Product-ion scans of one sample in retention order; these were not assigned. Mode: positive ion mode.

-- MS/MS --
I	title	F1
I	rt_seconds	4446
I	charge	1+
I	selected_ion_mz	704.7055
mass/charge INTENSITY
-----------------------
687.8611    1.000
686.9705    0.640
686.0126    0.187

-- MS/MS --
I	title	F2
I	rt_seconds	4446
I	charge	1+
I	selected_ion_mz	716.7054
mass/charge INTENSITY
-----------------------
716.7054    1.000
715.6940    0.467
716.4469    0.007
716.3889    0.007
716.3317    0.007
717.0246    0.007
716.9727    0.006
716.9089    0.006
716.2729    0.006
716.2156    0.006

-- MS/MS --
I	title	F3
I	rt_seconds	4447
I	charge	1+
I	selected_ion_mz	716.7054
mass/charge INTENSITY
-----------------------
699.8616    1.000
699.0000    0.571
697.9542    0.237
681.7913    0.062

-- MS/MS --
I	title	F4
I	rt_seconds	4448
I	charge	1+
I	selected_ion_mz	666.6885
mass/charge INTENSITY
-----------------------
666.6871    1.000
311.2948    0.007

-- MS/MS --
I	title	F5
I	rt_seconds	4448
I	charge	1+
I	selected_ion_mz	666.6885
mass/charge INTENSITY
-----------------------
648.8404    1.000
649.7661    0.881
610.6112    0.472

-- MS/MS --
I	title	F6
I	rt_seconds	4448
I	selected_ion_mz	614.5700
mass/charge INTENSITY
-----------------------
614.5665    1.000
613.5548    0.265
614.7766    0.008
614.3156    0.007
614.8248    0.007
614.3648    0.006
614.8685    0.006
614.9158    0.006
614.2253    0.005
614.1775    0.005
614.2740    0.005

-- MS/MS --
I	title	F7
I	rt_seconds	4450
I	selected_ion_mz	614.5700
mass/charge INTENSITY
-----------------------
597.6529    1.000
596.7073    0.715
558.6384    0.133
357.1616    0.128
530.7049    0.123
415.4279    0.122
544.6382    0.122
359.2913    0.103
579.7280    0.102
341.3498    0.087
572.7952    0.087
516.6809    0.081
432.4178    0.074
502.5848    0.073
595.7850    0.073
504.6932    0.072

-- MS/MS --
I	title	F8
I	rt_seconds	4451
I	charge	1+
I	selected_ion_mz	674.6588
mass/charge INTENSITY
-----------------------
674.6589    1.000
673.6467    0.398
674.4255    0.007
674.9033    0.006
674.8523    0.006
674.3210    0.006
674.9567    0.006
674.3781    0.006
674.2676    0.005
675.0085    0.005

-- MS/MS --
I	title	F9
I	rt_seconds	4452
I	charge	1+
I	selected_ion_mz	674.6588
mass/charge INTENSITY
-----------------------
657.8004    1.000
656.8460    0.459
655.8046    0.142

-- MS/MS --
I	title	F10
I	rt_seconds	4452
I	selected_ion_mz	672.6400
mass/charge INTENSITY
-----------------------
672.6434    1.000
671.6312    0.375
672.3698    0.006
672.4219    0.006
672.3141    0.006
672.9202    0.005

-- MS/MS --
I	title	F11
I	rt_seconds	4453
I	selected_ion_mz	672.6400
mass/charge INTENSITY
-----------------------
655.8182    1.000
654.8936    0.482
653.9275    0.129

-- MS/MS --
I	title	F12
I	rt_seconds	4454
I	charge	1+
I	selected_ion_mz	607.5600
mass/charge INTENSITY
-----------------------
551.5026    1.000
589.7115    0.477
590.8444    0.141
495.4678    0.124
537.7469    0.103
481.4202    0.093
523.7061    0.087
547.5925    0.082
509.6520    0.081
565.8552    0.077
137.1293    0.065

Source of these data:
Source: Mus musculus; MERS coronavirus
MS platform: LTQ Orbitrap Velos
Sample: method: lipidomics LC-MS/MS positive mode, LTQ Orbitrap Velos, HSS T3; time: day 7; dose: 5x10^4 pfu; strain: C57BL/6J-hDPP4; treatment: icMERS-CoV MA1 infection, 5x10^4 pfu; material: lung
Dataset: Mouse lung lipidome response to an icMERS coronavirus MM001
